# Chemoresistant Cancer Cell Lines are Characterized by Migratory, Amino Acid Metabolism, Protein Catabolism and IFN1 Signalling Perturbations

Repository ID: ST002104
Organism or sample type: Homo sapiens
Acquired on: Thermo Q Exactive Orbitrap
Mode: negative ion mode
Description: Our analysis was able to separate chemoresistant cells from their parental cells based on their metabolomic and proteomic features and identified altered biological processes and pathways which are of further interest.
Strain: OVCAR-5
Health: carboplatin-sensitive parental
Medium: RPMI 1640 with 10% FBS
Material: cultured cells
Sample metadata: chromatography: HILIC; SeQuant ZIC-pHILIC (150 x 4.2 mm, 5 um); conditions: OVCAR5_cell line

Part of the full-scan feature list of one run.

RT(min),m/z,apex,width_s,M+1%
8.68,274.8006,4.4e6,152,-
8.82,189.8643,3.1e6,162,-
8.92,185.8680,1.5e7,166,-
8.98,209.8274,4.3e6,327,-
8.98,96.9353,3.3e6,4,-
9.00,205.8319,8.0e7,383,1
9.00,203.8340,6.7e7,383,-
9.00,298.7603,9.5e6,181,-
9.03,130.0507,4.5e6,16,6
9.08,96.9353,3.4e6,6,-
9.29,371.2179,3.0e6,44,23
9.30,166.0176,3.5e6,14,-
9.33,112.0514,3.6e6,11,5
9.39,181.0503,8.1e6,15,11
9.42,89.0242,2.9e7,6,-
9.47,207.8297,3.2e7,383,-
9.47,96.9353,3.1e6,5,-
9.58,514.3241,5.1e6,63,-
9.59,89.0242,1.1e8,8,3
9.65,164.0714,1.6e7,14,12
9.67,160.0612,3.5e6,15,7
10.00,89.0184,5.5e6,17,-
10.03,89.0148,4.4e6,4,-
10.06,89.0159,3.3e6,13,-
10.07,186.0452,3.0e7,22,-
10.07,188.0448,8.1e6,24,18
10.09,89.0189,6.1e6,16,-
10.09,329.9099,5.5e6,17,11
10.10,179.0558,1.6e7,13,10
10.10,177.9567,4.8e6,25,-
10.10,420.8405,3.1e6,16,-
10.12,89.0242,6.6e8,23,4
10.12,187.0416,1.1e8,22,-
10.12,535.2889,4.3e6,15,28
10.14,277.8529,5.5e6,25,-
10.17,90.0277,2.1e7,7,-
10.17,275.8550,4.4e6,25,-
10.20,189.0573,8.3e6,7,7
10.26,91.0398,3.5e6,12,-
10.27,130.0870,6.1e7,13,6
10.29,137.1041,4.8e6,13,-
10.32,221.8001,1.8e7,65,-
10.32,225.7955,1.5e7,65,-
10.33,128.0163,3.3e6,10,-
10.33,580.3706,3.0e6,29,35
10.38,128.0428,9.9e6,19,-
10.39,128.0479,7.8e6,10,-
10.41,129.0325,5.6e6,15,-
10.41,128.0563,3.1e6,13,-
10.42,257.0775,1.0e8,15,11
10.42,318.9990,4.2e7,24,12
10.44,128.0350,1.7e9,20,6
10.44,279.0592,7.6e6,24,-
10.45,225.9334,3.3e7,26,7
10.45,316.8637,1.5e7,16,8
10.45,314.8659,1.1e7,16,6
10.45,196.0281,1.1e7,20,-
10.45,405.7961,7.2e6,17,10
10.45,229.9284,5.7e6,25,-
10.45,403.7981,4.4e6,17,-
10.48,237.0909,6.6e6,15,12
10.50,325.8291,3.7e6,25,-
10.50,152.0018,3.0e6,10,-
10.77,130.0871,7.5e7,14,7
10.77,514.3241,5.5e6,36,29
10.77,225.1605,5.2e6,54,16
10.77,451.3279,4.0e6,19,29
10.77,178.0718,3.0e6,11,-
10.79,513.3284,3.7e6,23,-
10.88,146.0456,4.8e7,20,-
10.92,243.9439,5.3e6,20,-
10.94,245.9416,4.0e6,21,-
10.97,89.0242,3.1e7,11,-
11.07,89.0242,2.8e7,8,-
11.12,148.0435,9.1e6,13,6
11.26,89.0242,2.5e7,15,-
11.30,166.0540,5.5e6,171,-
11.32,216.1132,3.1e6,17,-
11.33,203.0824,3.3e6,17,12
11.42,214.7975,3.4e6,20,-
11.54,89.0242,2.2e7,15,-
11.56,269.9677,4.2e6,25,-
11.59,186.9054,1.7e7,12,-
11.59,257.7849,4.2e6,18,-
11.59,286.8017,4.0e6,10,-
11.59,284.8038,3.0e6,11,-
11.60,188.9036,7.1e6,12,-
11.60,259.7824,6.1e6,19,-
11.63,261.7801,3.7e6,15,-
11.65,249.8927,1.1e7,8,-
11.65,161.8842,7.4e6,20,-
11.65,146.9654,3.1e6,15,-
11.67,159.8865,1.0e7,21,-
11.67,251.8895,6.2e6,9,16
11.71,145.0309,4.9e6,5,-
11.74,151.0257,4.0e6,14,-
11.76,145.0271,4.9e6,4,-
11.80,514.3236,5.8e6,34,-
11.82,89.0242,2.0e7,35,-
11.83,145.0741,6.1e6,4,-
11.85,145.0408,7.8e6,22,-
11.88,145.0347,5.6e6,15,-
11.91,145.0503,1.4e9,25,7
11.91,331.8812,5.1e6,20,-
11.94,101.0605,1.3e7,24,-
11.94,333.8790,5.6e6,25,12
11.94,422.8117,3.0e6,28,-
11.95,145.0622,9.7e6,29,-
11.95,145.0327,6.5e6,9,-
11.95,342.8445,3.4e6,15,-
11.97,242.9486,1.4e7,19,10
11.97,353.0297,5.7e6,12,15
11.97,206.9719,3.3e6,18,-
12.04,145.0747,3.2e6,5,-
12.10,116.0714,1.2e7,14,5
12.16,214.7975,4.3e6,27,-
12.16,212.7998,2.9e6,31,-
12.30,451.3279,2.9e6,71,-
12.35,223.7979,2.6e7,187,-
12.35,216.8299,3.0e6,174,-
12.36,227.7931,4.1e6,179,-
12.38,145.0304,7.0e6,10,-
12.39,89.0242,1.8e7,4,-
12.39,145.0596,6.0e6,12,-
12.39,145.0727,4.8e6,12,-
12.39,145.0345,3.5e6,8,-
12.42,145.0503,8.7e8,13,7
12.42,114.0558,4.4e7,14,6
12.42,101.0605,7.3e6,12,10
12.44,242.9486,1.6e7,14,-
12.44,244.9463,1.3e7,14,8
12.45,212.8342,6.5e6,91,-
12.45,145.0383,5.3e6,13,-
12.47,145.0659,4.6e6,10,-
12.47,333.8789,2.9e6,11,-
12.51,89.0242,1.8e7,14,-
12.68,214.7976,5.1e6,49,-
12.69,212.7999,3.1e6,48,-
12.71,89.0242,1.6e7,17,-
12.78,135.0296,1.7e7,14,5
12.84,180.0663,2.6e7,15,10
12.84,151.0609,7.2e6,14,6
12.92,236.7586,7.4e6,61,-
12.95,245.0428,5.6e6,12,-
13.06,232.7635,2.6e7,61,-
13.06,234.7610,2.0e7,59,-
13.06,230.7659,1.5e7,61,-
13.16,232.9280,4.8e6,14,-
13.19,234.9256,3.8e6,14,-
13.21,135.0297,5.3e7,13,5
13.27,664.1163,4.9e6,15,27
13.33,315.0929,3.2e6,20,12
13.50,179.0558,1.4e7,19,7
13.50,367.1046,3.7e6,17,17
13.51,89.0242,1.8e7,36,-
13.53,308.0982,5.3e6,13,13
13.54,100.9854,3.6e6,6,-
13.60,662.1007,1.7e7,15,26
13.62,540.0516,3.3e6,15,-
13.71,100.9854,6.1e6,10,-
13.74,165.0401,3.7e6,14,7
13.79,171.0061,8.6e6,13,4
13.80,318.0953,3.1e7,13,11
13.80,256.0951,4.3e6,13,11
13.82,181.0715,3.3e7,14,7
13.83,203.0534,2.9e6,15,8
13.91,232.7634,2.1e7,23,-
13.91,234.7610,1.5e7,24,-
13.91,236.7585,6.0e6,22,-
13.95,230.7658,1.2e7,24,-
13.98,100.9853,1.5e7,15,-
14.00,114.9015,1.4e7,27,-
14.00,116.8992,1.0e7,27,-
14.08,89.0242,1.4e7,14,-
14.08,136.8626,1.0e7,92,-
14.09,134.8651,3.1e7,61,-
14.09,132.8676,2.6e7,92,-
14.09,100.9853,1.9e7,6,-
14.11,195.0507,8.3e6,15,8
14.24,130.0507,4.3e7,14,6
14.24,170.0432,6.9e6,13,6
14.26,100.9853,2.4e7,11,2
14.26,214.0330,4.8e6,14,-
14.27,206.9495,8.0e6,33,-
14.29,312.9137,3.3e6,26,-
14.33,125.8995,1.2e7,27,1
14.33,140.9779,4.0e6,37,-
14.35,188.9390,2.6e7,31,3
14.35,228.9314,2.3e7,28,3
14.35,294.9030,1.0e7,26,-
14.35,334.8955,7.0e6,26,5
14.35,400.8670,5.0e6,34,-
14.36,162.9598,1.7e7,32,-
14.36,152.0438,1.1e7,12,5
14.36,192.0363,8.1e6,12,-
14.36,258.0081,6.9e6,11,6
14.36,88.0402,4.8e6,12,-
14.36,272.9213,3.4e6,29,-
14.36,298.0007,3.4e6,11,6
14.36,214.0441,3.4e6,12,-
14.38,100.9853,2.4e7,10,-
14.38,130.0618,1.5e7,12,-
14.38,179.0558,3.0e6,15,-
14.39,123.9018,1.8e7,27,-
14.39,221.8001,1.0e7,10,2
14.41,487.3047,4.7e6,15,28
14.43,118.0507,6.8e6,13,-
14.43,350.0397,3.7e6,12,13
14.44,134.8651,1.1e8,71,-
14.44,132.8676,8.8e7,72,-
14.44,136.8625,4.0e7,71,-
14.44,328.0579,1.0e7,14,14
14.44,92.9277,4.0e6,4,-
14.44,188.0205,2.8e6,8,21
14.47,306.0760,4.4e7,15,12
14.47,172.8303,7.3e6,13,9
14.47,138.8599,5.1e6,71,-
14.47,161.0453,3.5e6,13,-
14.49,168.8359,6.9e6,11,-
14.50,170.8329,1.0e7,13,-
14.52,94.9248,8.4e6,5,-
14.52,352.8615,3.6e6,20,5
14.53,92.9277,1.2e7,5,-
14.58,94.9248,1.3e7,4,-
14.62,88.0402,2.8e6,7,-
14.79,334.8427,4.6e6,34,-
14.80,154.8805,5.0e6,37,-
14.82,208.8449,9.0e6,32,-
14.83,214.8837,8.5e6,39,-
14.83,268.8005,7.6e6,31,-
14.85,212.8867,8.3e6,38,-
14.85,212.8391,5.6e6,31,-
14.85,270.7976,5.1e6,29,-
14.85,266.8034,4.7e6,32,-
14.85,216.8807,2.8e6,39,-
14.86,96.9695,6.1e7,56,-
14.86,94.9248,2.8e7,18,-
14.86,98.9666,2.4e7,57,1
14.86,150.8863,1.5e7,35,-
14.86,152.8834,1.4e7,35,-
14.86,332.8455,3.5e6,34,-
14.89,210.8420,1.1e7,34,-
14.89,217.0293,4.7e6,43,-
14.91,146.0456,1.0e8,13,6
14.91,204.0041,1.9e7,12,-
14.91,225.9861,1.1e7,12,5
14.91,128.0351,5.3e6,13,6
14.91,283.9445,5.0e6,13,9
14.93,168.0275,1.5e7,13,6
14.93,206.0011,6.5e6,13,7
14.93,208.0199,4.5e6,13,6
14.94,92.9277,3.9e7,22,-
14.94,215.0324,1.4e7,43,9
14.94,273.9916,3.0e6,13,-
14.96,174.0404,2.8e7,10,6
14.97,94.9248,2.8e7,5,-
14.99,190.8789,1.1e7,48,-
15.00,92.9277,4.1e7,4,-
15.00,96.9218,5.7e6,49,-
15.02,248.8374,1.6e7,44,-
15.03,94.9248,3.0e7,9,-
15.03,192.8758,1.1e7,47,-
15.03,134.9173,9.7e6,52,-
15.05,250.8344,2.1e7,43,-
15.05,252.8314,1.0e7,44,-
15.05,308.7930,6.7e6,36,-
15.05,310.7900,4.0e6,42,-
15.05,194.8729,3.8e6,46,-
15.05,306.7959,3.8e6,41,-
15.05,171.0061,3.8e6,11,-
15.08,316.8060,5.6e6,46,-
15.08,314.8091,4.4e6,44,-
15.09,92.9277,4.1e7,26,-
15.09,256.8505,1.7e7,50,-
15.11,125.0008,4.2e6,44,-
15.12,89.0242,2.8e7,35,-
15.12,145.0504,2.4e7,33,7
15.14,260.8444,5.6e6,50,-
15.15,258.8474,1.6e7,50,-
15.15,232.0101,3.0e6,10,-
15.17,210.0282,5.3e6,11,-
15.20,132.9203,1.3e7,52,-
15.23,132.0300,8.4e6,11,6
15.26,89.0242,2.3e7,11,-
15.26,131.0460,3.8e6,11,-
15.29,100.9854,2.7e7,25,-
15.29,214.0483,3.0e6,14,-
15.32,362.8146,4.2e6,29,13
15.33,202.8860,3.1e6,35,-
15.37,198.8920,3.0e7,34,2
15.37,158.9440,1.2e7,34,-
15.37,120.9485,6.1e6,43,-
15.37,364.8115,4.0e6,29,-
15.37,470.7752,4.0e6,26,-
15.37,422.7701,3.5e6,31,-
15.37,450.8128,2.9e6,22,-
15.38,100.9853,3.0e7,4,-
15.38,118.9515,1.5e7,49,-
15.38,240.8815,1.2e7,30,-
15.38,304.8561,1.1e7,25,-
15.38,296.8429,5.2e6,31,-
15.38,402.8071,4.3e6,26,-
15.40,238.8845,1.9e7,30,-
15.40,298.8399,4.3e6,32,-
15.40,468.7786,4.2e6,25,-
15.41,182.9229,1.4e7,26,-
15.41,410.8201,8.3e6,20,-
15.41,306.8531,7.6e6,26,-
15.41,516.7837,5.2e6,19,27
15.41,160.9411,3.8e6,32,-
15.41,404.8040,3.7e6,27,-
15.43,286.8900,2.1e7,22,3
15.43,89.0243,1.9e7,5,-
15.43,140.9334,1.4e7,33,-
15.43,248.8944,9.9e6,23,-
15.43,344.8484,6.8e6,22,-
15.43,412.8169,6.1e6,20,-
15.43,346.8455,4.5e6,23,-
15.44,180.9259,3.9e7,28,-
15.44,246.8975,3.0e7,23,-
15.44,392.8541,9.0e6,19,-
15.44,564.7894,5.8e6,14,7
15.44,498.8176,5.4e6,16,-
15.44,142.9304,5.3e6,31,-
15.44,394.8507,4.2e6,19,17
15.44,436.8438,4.1e6,13,16
15.44,604.7815,2.9e6,15,-
15.46,352.8615,1.8e7,17,12
15.46,458.8257,9.4e6,16,7
15.46,220.9183,3.2e6,21,-
15.46,500.8153,3.1e6,8,26
15.49,124.0071,2.3e7,11,3
15.49,343.8786,5.3e6,7,-
15.49,376.8644,4.8e6,5,-
15.49,652.7855,4.1e6,11,-
15.49,396.8600,3.6e6,7,41
15.50,89.0242,2.1e7,9,-
15.53,123.9018,2.0e7,23,-
15.53,127.8970,3.6e6,14,-
15.55,223.7979,1.5e7,14,-
15.55,125.8996,1.3e7,21,-
15.55,221.8002,1.0e7,14,-
15.55,225.7955,8.7e6,13,-
15.56,100.9853,6.4e7,9,-
15.58,178.8149,1.6e7,13,-
15.58,180.8126,7.9e6,15,-
15.59,368.3828,5.4e6,38,-
15.61,189.9423,3.2e6,71,-
15.64,176.8170,9.8e6,15,-
15.64,117.0191,6.3e6,11,-
15.64,335.8989,4.4e6,56,-
15.64,643.7955,3.0e6,33,-
15.64,267.7475,2.9e6,13,-
15.65,325.9034,4.0e6,35,-
15.67,440.8863,1.4e7,58,-
15.67,641.8228,3.0e6,34,-
15.68,228.9548,4.2e6,72,-
15.68,537.8315,4.1e6,34,-
15.70,515.8493,5.1e6,36,-
15.70,825.7271,3.4e6,38,-
15.70,402.8705,3.0e6,58,-
15.71,183.9836,2.8e6,44,-
15.73,294.9030,1.3e8,63,-
15.73,162.9598,9.6e7,70,-
15.73,100.9853,7.0e7,10,-
15.73,206.9495,4.2e7,72,-
15.73,348.3869,7.5e6,37,-
15.73,590.8133,6.5e6,37,13
15.73,621.8136,4.1e6,35,-
15.74,188.9389,1.2e8,73,-
15.74,568.8315,7.3e6,35,-
15.74,504.8586,3.4e6,36,-
15.74,368.8831,3.2e6,35,-
15.76,524.8675,3.1e6,46,-
15.77,612.7951,4.1e7,40,8
15.77,526.8381,6.4e6,37,-
15.77,908.7056,5.2e6,37,-
15.77,736.7959,2.9e6,30,-
15.79,268.9239,1.7e7,65,-
15.79,738.7578,4.9e6,34,-
15.79,601.8044,3.6e6,30,-
15.79,495.8407,3.1e6,37,-
15.80,824.7235,2.9e7,38,-
15.80,930.6880,1.3e7,38,-
15.80,665.7770,8.6e6,34,-
15.80,145.9833,5.9e6,68,-
15.80,802.7406,3.6e6,35,-
15.80,205.9655,3.2e6,40,-
15.82,400.8669,1.5e8,56,-
15.82,506.8310,3.9e7,57,-
15.82,1014.6698,6.2e6,35,-
15.83,228.9313,1.7e8,67,3
15.83,440.8594,3.6e7,59,6
15.83,462.8676,1.0e7,41,-
15.83,559.8129,9.2e6,35,-
15.83,420.8777,4.5e6,34,-
15.85,356.9034,1.6e7,64,7
15.85,453.8491,5.7e6,35,-
15.85,791.7407,3.7e6,34,-
15.86,314.8995,7.0e6,38,-
